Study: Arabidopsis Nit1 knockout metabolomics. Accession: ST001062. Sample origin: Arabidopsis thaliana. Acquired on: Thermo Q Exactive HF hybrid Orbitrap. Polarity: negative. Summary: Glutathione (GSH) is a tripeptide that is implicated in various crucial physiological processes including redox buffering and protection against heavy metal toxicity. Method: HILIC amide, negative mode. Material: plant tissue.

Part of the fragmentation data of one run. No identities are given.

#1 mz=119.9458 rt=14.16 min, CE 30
61.987 100
72.212 4
86.530 4

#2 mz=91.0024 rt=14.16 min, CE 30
52.850 86
88.724 100

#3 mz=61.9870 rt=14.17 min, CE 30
61.987 100

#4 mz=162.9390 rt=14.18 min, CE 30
61.987 100

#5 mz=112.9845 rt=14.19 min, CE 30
50.439 70
68.994 100
85.028 70
86.609 71

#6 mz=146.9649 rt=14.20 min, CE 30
61.987 100

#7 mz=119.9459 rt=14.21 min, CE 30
50.424 5
61.987 100
71.676 4

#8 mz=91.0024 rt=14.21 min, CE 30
50.310 93
55.392 99
60.090 92
66.199 88
70.269 100
88.953 85

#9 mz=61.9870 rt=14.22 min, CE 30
61.987 100

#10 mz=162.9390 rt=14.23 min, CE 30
61.987 100

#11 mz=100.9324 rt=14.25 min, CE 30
59.013 17
71.013 5
73.028 28
100.932 100

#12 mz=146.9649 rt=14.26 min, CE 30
61.987 100

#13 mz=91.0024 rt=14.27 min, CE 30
50.833 87
61.463 100

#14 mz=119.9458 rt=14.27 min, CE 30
61.987 100

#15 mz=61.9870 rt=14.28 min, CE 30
61.987 100

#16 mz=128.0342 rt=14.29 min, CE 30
121.222 2
128.034 100

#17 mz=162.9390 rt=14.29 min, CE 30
61.987 100

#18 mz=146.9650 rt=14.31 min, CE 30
61.987 100

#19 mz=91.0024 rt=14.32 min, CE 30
89.234 100

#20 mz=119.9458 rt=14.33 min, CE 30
61.987 100

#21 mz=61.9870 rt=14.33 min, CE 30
61.987 100

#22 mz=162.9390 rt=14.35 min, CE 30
61.987 100

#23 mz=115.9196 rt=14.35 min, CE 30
54.151 21
55.846 19
89.014 20
115.919 100

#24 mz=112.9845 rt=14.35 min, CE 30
54.996 75
65.927 100
76.930 82

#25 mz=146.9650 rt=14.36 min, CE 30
61.987 100

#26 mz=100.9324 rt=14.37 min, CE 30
59.012 14
71.012 3
73.028 20
81.981 3
100.932 100

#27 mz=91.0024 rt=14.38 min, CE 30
61.589 85
65.633 100
68.527 83

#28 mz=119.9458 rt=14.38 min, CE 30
61.987 100

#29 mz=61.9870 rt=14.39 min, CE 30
61.987 100

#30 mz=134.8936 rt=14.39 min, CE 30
96.133 2
134.894 100

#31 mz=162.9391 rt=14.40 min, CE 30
61.987 100
116.920 4

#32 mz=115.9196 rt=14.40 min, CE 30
89.013 51
115.919 100

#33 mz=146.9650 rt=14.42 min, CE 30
61.987 100

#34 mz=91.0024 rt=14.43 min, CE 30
64.520 82
72.573 100

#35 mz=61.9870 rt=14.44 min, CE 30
61.987 100

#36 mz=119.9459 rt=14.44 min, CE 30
61.987 100

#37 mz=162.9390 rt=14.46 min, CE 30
61.987 100

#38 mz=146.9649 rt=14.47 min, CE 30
61.987 100

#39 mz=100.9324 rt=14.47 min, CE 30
59.013 10
71.013 2
73.028 16
100.932 100

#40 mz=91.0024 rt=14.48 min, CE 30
60.456 93
72.730 100

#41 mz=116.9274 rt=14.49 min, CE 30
66.040 1
73.028 2
98.905 1
99.925 15
116.927 100

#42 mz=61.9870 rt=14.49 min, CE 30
61.987 100

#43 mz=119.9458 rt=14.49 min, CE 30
61.987 100

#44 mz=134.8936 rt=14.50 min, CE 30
105.476 2
134.894 100

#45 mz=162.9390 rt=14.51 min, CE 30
61.987 100

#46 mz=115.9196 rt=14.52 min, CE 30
89.013 22
115.919 100

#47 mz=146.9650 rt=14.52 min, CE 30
61.987 100

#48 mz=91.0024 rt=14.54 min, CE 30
56.401 92
67.971 100

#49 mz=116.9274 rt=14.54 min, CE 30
73.028 2
99.925 17
102.923 1
116.927 100

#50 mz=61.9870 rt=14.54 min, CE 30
61.987 100

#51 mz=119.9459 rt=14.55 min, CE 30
61.987 100
119.946 4
